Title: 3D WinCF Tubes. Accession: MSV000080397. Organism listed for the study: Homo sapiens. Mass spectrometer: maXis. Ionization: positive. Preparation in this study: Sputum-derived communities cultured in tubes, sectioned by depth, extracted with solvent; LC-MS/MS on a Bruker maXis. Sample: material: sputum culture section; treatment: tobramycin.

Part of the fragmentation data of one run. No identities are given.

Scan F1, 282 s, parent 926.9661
Dominant, above 20% of base peak: 923.0215 / 924.0189 | Intermediate, 5-20%: 93.0657 / 134.0356 / 183.1454 / 211.1520 / 215.1397 / 220.2255 / 244.0796 / 283.1693 / 285.1800 / 295.1613 / 308.2765 / 323.1639 / 341.1764 / 343.1694 / 436.1501 / 446.2842 / 468.0322 / 483.2668 / 486.2431 / 501.2881 / 507.8388 / 538.1635 / 590.1403 / 592.8333 / 600.3253 / 601.2120 / 713.7439 / 751.3392 / 753.3785 / 847.0475 / 914.5947 / 920.8398 / 921.9980 / 924.5413

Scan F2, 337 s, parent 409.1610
Dominant, above 20% of base peak: 409.1618 | Intermediate, 5-20%: 62.9136 / 103.0512 / 109.0988 / 124.1136 / 133.0021 / 140.0654 / 143.0931 / 145.0497 / 146.9762 / 155.0841 / 158.8348 / 163.0997 / 171.1196 / 184.0723 / 205.1951 / 232.9756 / 238.9269 / 241.0334 / 247.1049 / 249.9316 / 258.0291 / 263.0282 / 266.0740 / 269.0787 / 270.9145 / 284.1808 / 289.0990 / 305.7897 / 306.9728 / 307.1609 / 313.2460 / 314.1544 / 315.0218 / 355.2090 / 389.2112

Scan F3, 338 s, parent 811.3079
Dominant, above 20% of base peak: 425.1353 / 426.1361 | Intermediate, 5-20%: 410.1620 / 427.1319 | Minor, below 5%: 110.0728 / 121.0586 / 127.1170 / 176.0620 / 184.0696 / 232.8361 / 250.1832 / 256.1518 / 360.2284 / 403.8535 / 409.1689 / 420.9820 / 425.1873 / 428.1362 / 467.1559 / 474.7054 / 522.9534 / 530.8384 / 538.9393 / 564.8332 / 565.1309 / 570.7068 / 576.7350 / 587.8447 / 604.6640 / 605.9063 / 610.7358 / 646.8019 / 647.6465 / 662.8051 / 680.9219 / 720.1536

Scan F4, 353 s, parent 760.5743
Dominant, above 20% of base peak: 184.0694 | Intermediate, 5-20%: 75.1010 / 113.0500 / 125.1143 / 185.0773 / 206.9100 / 318.7941 / 325.7171 / 337.1202 / 371.3641 / 374.7853 / 399.2283 / 412.9322 / 417.0020 / 443.8647 / 449.2923 / 450.1776 / 451.9086 / 481.3331 / 492.7747 / 502.1032 / 521.6990 / 523.0438 / 543.0911 / 559.9628 / 566.7573 / 575.9518 / 586.2114 / 613.1498 / 627.1048 / 639.1545 / 641.0759 / 659.9212 / 696.9712 / 757.9912 / 760.5639

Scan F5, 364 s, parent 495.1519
Dominant, above 20% of base peak: 437.1917 | Intermediate, 5-20%: 68.9345 / 109.0968 / 122.8699 / 124.9856 / 138.0518 / 145.1025 / 156.0637 / 202.1031 / 234.0238 / 243.0935 / 251.0488 / 253.1573 / 268.0853 / 277.0912 / 301.9954 / 303.1122 / 337.3799 / 344.2242 / 377.1217 / 384.9992 / 407.2128 / 437.0732 / 438.1997 / 438.2668 / 439.1921 / 439.2245 / 471.1607 | Minor, below 5%: 123.0683 / 204.9903 / 209.0433 / 290.9874 / 341.2358 / 365.0934 / 366.1881 / 453.1623

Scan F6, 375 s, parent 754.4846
Dominant, above 20% of base peak: 184.0701 / 437.1913 / 438.1947 | Intermediate, 5-20%: 126.9444 / 134.9995 / 161.8910 / 184.1235 / 260.1666 / 265.0795 / 274.2984 / 280.8795 / 326.1228 / 335.2250 / 344.3160 / 365.8644 / 367.6995 / 375.1974 / 383.3389 / 387.2057 / 439.1817 / 459.8161 / 494.8070 / 519.2592 / 521.1182 / 528.3724 / 549.8342 / 564.1623 / 586.7750 / 614.7657 / 618.7499 / 627.9019 / 656.4943 / 676.0904 / 679.4077 / 711.0333 / 743.9693

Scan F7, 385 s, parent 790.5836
Dominant, above 20% of base peak: 184.0710 / 185.0715 | Intermediate, 5-20%: 87.0911 / 99.0763 / 104.1033 / 106.0637 / 117.0903 / 118.9657 / 149.9970 / 159.1357 / 174.0472 / 175.1292 / 176.1385 / 184.1033 / 226.9555 / 233.1707 / 291.2280 / 297.2054 / 350.9134 / 453.1691 / 478.8246 / 506.2548 / 519.0872 / 522.2534 / 542.2996 / 552.6768 / 590.3439 / 598.8268 / 618.9923 / 621.1952 / 645.5991 / 667.5065 / 724.4490 / 735.0173 / 746.2866 / 774.3820

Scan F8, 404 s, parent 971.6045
Dominant, above 20% of base peak: 496.3364 / 518.3224 / 519.3226 | Intermediate, 5-20%: 71.0114 / 86.0904 / 104.1024 / 230.7477 / 238.0796 / 365.9482 / 437.1933 / 459.2421 / 476.2702 / 496.3766 / 496.4092 / 496.4624 / 497.3427 / 498.2567 / 515.2356 / 518.3936 / 518.4329 / 520.3356 / 520.3970 / 521.3271 / 525.2926 / 526.6832 / 560.3773 / 570.2652 / 607.1988 / 609.3168 / 629.6417 / 644.1957 / 646.1246 / 762.3656 / 802.1104 / 873.3314 / 891.0564

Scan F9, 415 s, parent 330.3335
Dominant, above 20% of base peak: 312.3272 / 330.3314 | Intermediate, 5-20%: 104.1133 / 106.0851 / 110.0706 / 129.0743 / 136.9164 / 145.0544 / 149.0561 / 157.0982 / 176.9757 / 190.8767 / 207.1245 / 216.1236 / 218.8707 | Minor, below 5%: 249.8654

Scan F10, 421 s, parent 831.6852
Dominant, above 20% of base peak: 184.0713 / 185.0780 / 647.5926 | Intermediate, 5-20%: 129.1287 / 146.9811 / 184.1047 / 204.0889 / 252.2691 / 270.9898 / 327.3051 / 339.2921 / 345.8746 / 382.1179 / 406.2861 / 458.4021 / 535.9023 / 540.3340 / 572.3322 / 575.4801 / 578.5458 / 581.3272 / 606.3810 / 642.9451 / 648.6218 / 687.6249 / 689.6583 / 691.5557 / 712.9751 / 740.5683 / 743.0156 / 751.5201 / 757.1602 / 778.5051 / 785.2255 / 811.5516 / 814.6921

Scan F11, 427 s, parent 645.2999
Dominant, above 20% of base peak: 286.9902 / 465.2307 / 466.2347 / 645.2977 | Intermediate, 5-20%: 163.0059 / 175.0795 / 184.0736 / 191.0719 / 192.8374 / 205.1183 / 223.0552 / 235.1380 / 263.9221 / 268.9712 / 269.2582 / 286.2154 / 287.9905 / 288.7669 / 316.8806 / 319.2240 / 341.2969 / 343.2436 / 384.1569 / 394.9070 / 448.3409 / 464.3116 / 465.1302 / 466.2682 / 467.2224 / 468.8676 / 469.0484 / 478.3158 / 501.4268 / 528.2903 / 532.3280 / 599.5131

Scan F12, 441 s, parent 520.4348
Dominant, above 20% of base peak: 184.0724 / 242.2809 / 243.2823 | Intermediate, 5-20%: 74.0504 / 86.0958 / 98.9794 / 109.1029 / 125.0020 / 149.0247 / 157.1482 / 193.0417 / 195.0022 / 219.0621 / 219.1768 / 222.1446 / 228.0829 / 242.0993 / 244.2911 / 245.1868 / 258.1026 / 299.0280 / 301.1394 / 302.1437 / 305.1748 / 313.2707 / 322.3250 / 334.1741 / 341.2906 / 417.2784 / 423.2650 / 432.4139 / 465.2287 / 477.2416 / 495.8468 / 506.3487 | Minor, below 5%: 190.0976

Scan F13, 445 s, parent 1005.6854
Dominant, above 20% of base peak: 104.1035 / 524.3670 / 525.3732 / 546.3508 | Intermediate, 5-20%: 105.1096 / 184.0864 / 203.0960 / 204.0831 / 214.0740 / 441.5266 / 475.0819 / 481.1456 / 484.5310 / 506.3573 / 523.3349 / 523.4486 / 523.5532 / 524.4304 / 525.4882 / 526.3786 / 526.4841 / 527.2806 / 528.3721 / 546.1252 / 547.3557 / 565.3006 / 604.3103 / 652.2173 / 694.2868 / 725.5547 / 774.7263 / 780.5303 / 781.5554 / 937.5713 / 1003.2098 / 1003.4805

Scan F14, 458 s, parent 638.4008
Dominant, above 20% of base peak: 184.0704 | Intermediate, 5-20%: 177.1080 / 183.7919 / 185.0795 / 189.0083 / 218.9296 / 240.0744 / 268.8831 / 277.0214 / 282.9388 / 289.9707 / 293.0219 / 308.1058 / 309.1674 / 313.2636 / 314.2742 / 321.0058 / 341.2999 / 343.3281 / 344.2127 / 350.2173 / 352.2925 / 356.0336 / 367.2536 / 452.2384 / 465.0099 / 465.2414 / 471.2983 / 503.2890 / 506.3799 / 512.3650 / 576.4913 / 605.5048 / 624.2756 / 636.4113 / 638.4063

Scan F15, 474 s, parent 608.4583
Dominant, above 20% of base peak: 104.1036 / 184.0697 | Intermediate, 5-20%: 86.0921 / 105.1075 / 109.0613 / 119.0805 / 121.0934 / 124.9978 / 133.0845 / 177.1158 / 179.0258 / 185.0741 / 213.1325 / 224.0208 / 250.2646 / 256.8232 / 258.1023 / 263.1634 / 264.1576 / 265.2540 / 299.9221 / 301.1420 / 341.3064 / 372.2378 / 395.1474 / 425.3934 / 449.3468 / 465.2495 / 467.3946 / 494.1965 / 505.2215 / 506.3481 / 516.9962 / 590.4543 / 605.4553 / 608.4634

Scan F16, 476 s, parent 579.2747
Dominant, above 20% of base peak: 579.2731 | Intermediate, 5-20%: 86.0903 / 99.0743 / 107.0836 / 120.0523 / 120.0762 / 151.0041 / 184.0693 / 204.0973 / 228.1098 / 241.8240 / 242.1518 / 282.0900 / 283.1628 / 296.2943 / 297.2292 / 313.1509 / 337.2006 / 352.3222 / 358.9954 / 366.3322 / 367.3488 / 369.3174 / 389.3522 / 395.3471 / 423.2076 / 437.1930 / 439.2280 / 497.3173 / 561.2690 / 563.4304 / 570.8156 / 575.2126 / 575.4319 / 576.3214 / 577.5511

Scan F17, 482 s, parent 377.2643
Dominant, above 20% of base peak: 136.0735 / 169.0769 / 177.1028 / 181.0720 / 182.0793 / 183.0838 / 194.9717 / 195.0855 / 196.0947 / 266.3239 / 281.0995 / 296.1474 / 308.9894 / 312.2477 / 314.9126 / 338.1579 / 362.3445 / 373.4245

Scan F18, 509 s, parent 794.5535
Dominant, above 20% of base peak: 184.0715 / 535.4321 / 536.4384 / 605.5526 / 607.5580 / 613.4821 / 617.5071 / 636.5205 / 658.4456 | Intermediate, 5-20%: 117.0912 / 119.1437 / 121.0937 / 163.1456 / 165.1245 / 179.1401 / 185.0738 / 205.2010 / 215.1519 / 278.2141 / 295.2279 / 495.3993 / 535.5530 / 543.4886 / 547.8648 / 599.5065 / 606.5456 / 615.4801 / 618.3732 / 618.5149 / 635.5267 / 737.4791 / 739.4588 / 739.4895 / 740.5108 / 747.5096 / 748.4828

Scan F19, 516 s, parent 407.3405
Dominant, above 20% of base peak: 407.3402 | Intermediate, 5-20%: 182.0812 | Minor, below 5%: 86.0959 / 89.0538 / 91.0649 / 121.0586 / 124.9939 / 125.0944 / 141.0671 / 159.1106 / 181.0426 / 181.0613 / 182.0363 / 183.0873 / 184.0711 / 195.0866 / 196.0975 / 197.1149 / 209.1006 / 210.0186 / 255.1791 / 264.1191 / 264.2660 / 265.0601 / 265.2641 / 265.3029 / 266.2752 / 295.0673 / 316.3111 / 319.1849 / 339.2115 / 353.6895 / 374.1816 / 390.3337 / 392.0362

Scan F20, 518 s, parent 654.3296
Dominant, above 20% of base peak: 581.2403 / 582.2437 / 637.3022 / 638.3082 | Intermediate, 5-20%: 337.0201 / 393.0836 / 469.1099 / 525.1805 / 526.1832 / 639.3087 | Minor, below 5%: 105.0648 / 124.0825 / 133.0960 / 141.0717 / 151.0099 / 166.0528 / 201.0274 / 233.2206 / 239.0468 / 255.1121 / 258.0576 / 288.9862 / 402.1131 / 410.6811 / 415.1447 / 435.1046 / 445.3316 / 470.1147 / 476.9510 / 530.5813 / 581.6620 / 583.2441 / 584.2780 / 637.3932 / 638.2363 / 640.3098

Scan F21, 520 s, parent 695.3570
Dominant, above 20% of base peak: 184.0706 / 337.0210 / 525.1769 / 581.2409 / 582.2465 / 637.3032 / 638.3062 / 659.2856 | Intermediate, 5-20%: 81.0674 / 99.0782 / 104.1011 / 122.9755 / 147.1159 / 189.1612 / 199.0901 / 205.1209 / 278.8904 / 289.1620 / 297.2360 / 376.3377 / 380.2855 / 391.1664 / 393.0826 / 394.0915 / 395.0843 / 412.4193 / 469.1064 / 534.9404 / 581.3777 / 581.9402 / 583.2423 / 585.3981 / 604.4238 / 614.9921 / 659.3626 / 660.2897

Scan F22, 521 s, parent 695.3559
Dominant, above 20% of base peak: 525.1792 / 581.2407 / 582.2485 / 637.3042 / 638.3052 / 659.2831 | Intermediate, 5-20%: 77.9881 / 117.0910 / 124.9965 / 134.0104 / 177.0312 / 184.0074 / 184.0712 / 224.0536 / 227.1171 / 260.9301 / 326.2627 / 373.2128 / 385.1974 / 392.1657 / 393.0902 / 415.2987 / 422.2878 / 449.1911 / 511.4437 / 521.9350 / 526.1781 / 527.2166 / 555.1373 / 576.9874 / 583.2214 / 624.2108 / 639.3524 / 658.3339 / 659.5228 / 675.5370

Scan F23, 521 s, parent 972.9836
Dominant, above 20% of base peak: 637.3003 / 638.3085 / 654.3286 / 659.2825 | Intermediate, 5-20%: 235.2140 / 271.1565 / 332.3012 / 333.2425 / 335.2441 / 338.2365 / 383.1168 / 581.2394 / 637.3768 / 637.4144 / 639.3015 / 639.5616 / 642.4304 / 646.4474 / 654.4395 / 655.3455 / 656.3187 / 658.0992 / 660.2856 / 661.2924 / 743.4104 | Minor, below 5%: 321.9644 / 337.0934 / 337.1275 / 339.1306 / 339.1892 / 380.2816 / 398.2478 / 481.3897 / 677.2949 / 718.5214 / 718.8411

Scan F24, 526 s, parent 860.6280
Dominant, above 20% of base peak: 184.0722 / 603.5248 / 858.5986 | Intermediate, 5-20%: 97.0898 / 109.0261 / 123.1113 / 146.9811 / 165.1627 / 181.1576 / 185.0770 / 204.0877 / 220.1403 / 222.0883 / 240.1299 / 283.0195 / 377.2295 / 397.3600 / 475.3422 / 479.3380 / 577.5057 / 579.5167 / 580.5173 / 601.5205 / 602.5302 / 648.4258 / 653.5994 / 661.5927 / 675.5288 / 676.6281 / 677.6337 / 685.6401 / 725.5607 / 780.5586 / 796.5401 / 806.6603 / 856.4881

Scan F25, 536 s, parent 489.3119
Dominant, above 20% of base peak: 489.3113 | Intermediate, 5-20%: 75.0839 / 91.0479 / 110.1188 / 139.1777 / 143.0886 / 158.0719 / 179.1114 / 183.1137 / 194.0376 / 203.0737 / 209.0721 / 211.0862 / 216.1007 / 253.2808 / 314.2783 / 316.1949 / 352.2036 / 364.1674 / 392.2651 / 397.2971 / 419.2590 / 452.3196 / 487.2356 / 487.3585 | Minor, below 5%: 199.0906 / 204.0750 / 225.1446 / 249.1030 / 307.0883 / 326.2850 / 342.3202 / 365.3253 / 367.1476 / 419.2305 / 486.6697

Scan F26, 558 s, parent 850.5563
Dominant, above 20% of base peak: 184.0715 / 478.3266 / 577.5193 / 782.5622 | Intermediate, 5-20%: 86.0924 / 87.1007 / 89.0559 / 103.0777 / 106.0087 / 146.9768 / 185.0770 / 242.8832 / 248.2381 / 265.2465 / 274.9647 / 283.9990 / 374.1711 / 385.2262 / 413.2932 / 492.4659 / 575.5028 / 618.6379 / 661.6116 / 662.6192 / 665.4988 / 674.5942 / 684.5596 / 721.4738 / 723.5347 / 726.5265 / 729.5591 / 783.5665 / 784.5939 / 788.5287 / 789.5240 / 835.4214

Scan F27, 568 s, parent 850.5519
Dominant, above 20% of base peak: 184.0714 / 185.0749 | Intermediate, 5-20%: 88.0362 / 96.0603 / 96.0856 / 99.0744 / 105.1057 / 117.0900 / 123.0353 / 146.9812 / 178.8985 / 191.1215 / 206.0533 / 263.1478 / 277.2170 / 279.9943 / 283.9983 / 285.0016 / 289.1794 / 339.2960 / 345.3538 / 492.2505 / 577.5074 / 584.3320 / 589.4995 / 599.5051 / 617.5891 / 661.6063 / 663.6069 / 713.6605 / 724.5406 / 772.5434 / 782.5867 / 783.5781 / 809.0073 / 847.6675

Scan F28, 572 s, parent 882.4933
Dominant, above 20% of base peak: 184.0687 / 185.0723 / 268.0008 / 305.9776 / 604.5408 / 697.4838 / 882.4835 | Intermediate, 5-20%: 109.0969 / 128.1143 / 146.9861 / 153.1273 / 162.0405 / 165.1118 / 220.2143 / 232.1271 / 283.0165 / 283.9964 / 300.2259 / 303.9871 / 306.9830 / 313.2782 / 466.3448 / 519.2328 / 562.2949 / 605.5656 / 608.2875 / 663.5790 / 722.6052 / 737.4348 / 739.5854 / 758.5931 / 774.3958 / 810.6449 / 879.7477 / 880.5851 / 880.7031

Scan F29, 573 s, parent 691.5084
Dominant, above 20% of base peak: 184.0706 / 184.0968 / 535.4291 / 688.4778 / 689.4884 / 689.5258 / 691.5082 | Intermediate, 5-20%: 90.9740 / 145.0787 / 149.1025 / 195.0913 / 204.0806 / 267.2658 / 311.3083 / 312.3113 / 319.2208 / 321.2414 / 337.2268 / 341.2874 / 351.1634 / 353.2601 / 354.0751 / 391.2263 / 393.2303 / 398.2209 / 409.2612 / 443.9745 / 457.3179 / 503.3255 / 552.5093 / 552.5748 / 553.4536 / 556.7838 / 569.0181 / 576.5161 / 621.3843

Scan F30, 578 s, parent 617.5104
Dominant, above 20% of base peak: 617.5098 | Intermediate, 5-20%: 87.0429 / 97.0976 / 104.1053 / 121.1002 / 140.0772 / 155.0990 / 163.1328 / 177.1055 / 180.1396 / 185.1122 / 191.0978 / 203.1273 / 205.1866 / 208.1272 / 213.1067 / 217.1333 / 223.0641 / 245.1682 / 282.2038 / 286.2355 / 311.2824 / 313.2709 / 329.2451 / 331.2479 / 345.2279 / 353.2186 / 383.3238 / 422.8889 / 423.3919 / 471.2553 / 490.2850 / 580.5414 / 614.4358 / 615.4420 / 615.5778

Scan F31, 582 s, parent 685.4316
Dominant, above 20% of base peak: 184.0706 / 685.4370 | Intermediate, 5-20%: 93.0637 / 117.0887 / 123.0791 / 123.1210 / 125.0920 / 133.0799 / 138.9522 / 147.1159 / 171.1012 / 175.1476 / 237.2273 / 241.1750 / 259.1540 / 265.2798 / 296.1504 / 296.2530 / 313.0803 / 319.2235 / 335.2101 / 339.7567 / 355.2759 / 361.2511 / 439.2026 / 439.3943 / 493.3816 / 497.2663 / 609.4109 / 613.1887 / 617.5031 / 649.4022 / 665.4666 / 665.5450 / 682.5038 / 683.9240

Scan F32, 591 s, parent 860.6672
Dominant, above 20% of base peak: 184.0694 / 283.9992 / 725.5615 / 844.6568 | Intermediate, 5-20%: 85.0955 / 89.0540 / 100.1201 / 112.0822 / 122.0275 / 133.0824 / 146.9771 / 158.1945 / 166.1020 / 177.1217 / 185.0720 / 216.1272 / 220.8994 / 221.1477 / 268.0081 / 270.0781 / 283.0135 / 284.9997 / 305.9804 / 385.3568 / 425.3215 / 468.3392 / 469.3421 / 575.4907 / 579.2548 / 600.5173 / 603.5302 / 675.5493 / 675.6379 / 763.5147 / 842.6070 / 856.5771

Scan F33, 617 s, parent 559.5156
Dominant, above 20% of base peak: 559.5156 | Intermediate, 5-20%: 103.0515 / 107.0860 / 123.1193 / 154.1305 / 166.9153 / 173.1284 / 175.1431 / 184.0702 / 203.1732 / 218.1604 / 233.1220 / 241.1607 / 242.1372 / 279.2635 / 295.2697 / 307.1410 / 308.2883 / 310.3126 / 311.2869 / 389.2438 / 423.2950 / 425.9659 / 434.9530 / 438.2802 / 440.4804 / 449.5426 / 462.1224 / 516.3297 / 516.8764 / 517.3285 / 517.4415 / 556.4752 / 557.2211 / 557.3431 / 557.4262

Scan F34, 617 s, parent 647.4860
Dominant, above 20% of base peak: 264.2670 / 265.2680 / 282.2785 / 391.2489 / 647.4869 | Intermediate, 5-20%: 113.0631 / 124.9948 / 173.1441 / 203.9844 / 205.1587 / 209.1185 / 210.1633 / 233.0734 / 233.1675 / 247.2401 / 252.2603 / 254.2788 / 273.1778 / 283.2877 / 291.2221 / 333.2200 / 335.2120 / 335.2402 / 336.2315 / 349.2222 / 417.8159 / 426.3845 / 444.4110 / 480.3759 / 532.4075 / 560.3037 / 562.5175 / 639.3782 / 644.4819 / 644.5560 / 645.4823

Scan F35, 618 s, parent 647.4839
Dominant, above 20% of base peak: 89.0576 / 211.2045 / 252.2693 / 264.2656 / 265.2655 / 282.2730 / 496.3698 / 644.5366 / 644.5961 / 645.4578 / 645.5714 / 647.4857 | Intermediate, 5-20%: 96.0856 / 111.0888 / 115.9646 / 132.1005 / 138.0962 / 153.1248 / 157.1160 / 215.1315 / 221.1179 / 233.0820 / 241.2188 / 266.2764 / 328.8609 / 334.3525 / 336.2188 / 391.2550 / 401.3449 / 443.2165 / 455.3219 / 529.4153 / 530.3535 / 530.5457 / 630.4806 / 631.6171

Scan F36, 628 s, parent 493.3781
Dominant, above 20% of base peak: 405.3242 / 406.3263 / 433.3197 / 434.3254 / 451.3310 | Intermediate, 5-20%: 91.0517 / 109.0636 / 173.1098 / 177.0078 / 200.1184 / 211.2248 / 220.9494 / 250.2621 / 253.0415 / 254.0406 / 279.2132 / 283.2537 / 309.1030 / 310.1124 / 318.7840 / 365.1769 / 366.9342 / 377.2801 / 388.3694 / 389.3529 / 394.3268 / 403.1391 / 409.7599 / 433.1960 / 435.3295 / 452.3313 / 454.3259 / 479.4387 / 490.5012 / 491.5100 / 493.3754

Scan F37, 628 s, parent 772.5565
Dominant, above 20% of base peak: 184.0712 / 229.1412 / 627.5275 / 756.5551 / 768.5615 / 772.5551 | Intermediate, 5-20%: 71.8988 / 87.0473 / 101.0731 / 101.0951 / 145.0978 / 158.1218 / 184.0961 / 186.1253 / 232.0907 / 233.1701 / 262.1877 / 267.1618 / 288.9868 / 315.1951 / 401.0742 / 480.1136 / 495.2987 / 578.5107 / 593.5126 / 629.5486 / 636.4046 / 661.6088 / 674.4331 / 723.4818 / 757.5558 / 757.6564 / 760.5806 / 760.8029 / 770.5714 / 770.6117

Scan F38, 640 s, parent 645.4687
Dominant, above 20% of base peak: 645.4700 | Intermediate, 5-20%: 109.0987 / 131.0717 / 133.0895 / 185.0822 / 227.1270 / 228.1968 / 229.1377 / 260.2081 / 264.2635 / 265.2832 / 275.1926 / 293.2055 / 294.1798 / 304.2063 / 313.2686 / 314.2740 / 333.1955 / 335.2193 / 372.2456 / 389.2304 / 418.3263 / 429.2775 / 446.0240 / 446.4272 / 493.4191 / 507.3687 / 508.3228 / 521.3946 / 588.9965 / 589.4791 / 590.5172 / 607.4626 / 642.5009 / 643.3628 / 643.7461

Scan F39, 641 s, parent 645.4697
Dominant, above 20% of base peak: 205.1011 / 313.2736 / 333.1985 / 645.4702 | Intermediate, 5-20%: 93.0658 / 105.0669 / 109.0614 / 109.0967 / 116.9685 / 118.0827 / 121.1001 / 134.0910 / 178.1281 / 191.0966 / 193.1123 / 253.2740 / 265.2688 / 277.2266 / 282.2848 / 289.2433 / 314.1298 / 314.2762 / 335.2209 / 362.2194 / 367.2498 / 389.2278 / 389.3102 / 391.2321 / 412.3913 / 468.3671 / 476.3047 / 506.4604 / 535.3040 / 556.5718 / 643.3280 / 643.4580

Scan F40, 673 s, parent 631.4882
Dominant, above 20% of base peak: 629.4678 / 629.5804 / 631.4900 | Intermediate, 5-20%: 89.0575 / 123.0373 / 154.0905 / 177.1080 / 179.0605 / 247.1205 / 268.2966 / 269.2385 / 280.2634 / 283.1796 / 305.1573 / 305.2094 / 305.2372 / 313.2847 / 319.2345 / 320.2262 / 386.1034 / 393.3833 / 404.3808 / 456.4036 / 481.2635 / 483.4334 / 485.3541 / 488.3719 / 506.6617 / 565.0125 / 578.6650 / 591.4261 / 599.4397 / 612.4709 / 615.4707 / 628.6143 / 629.4020
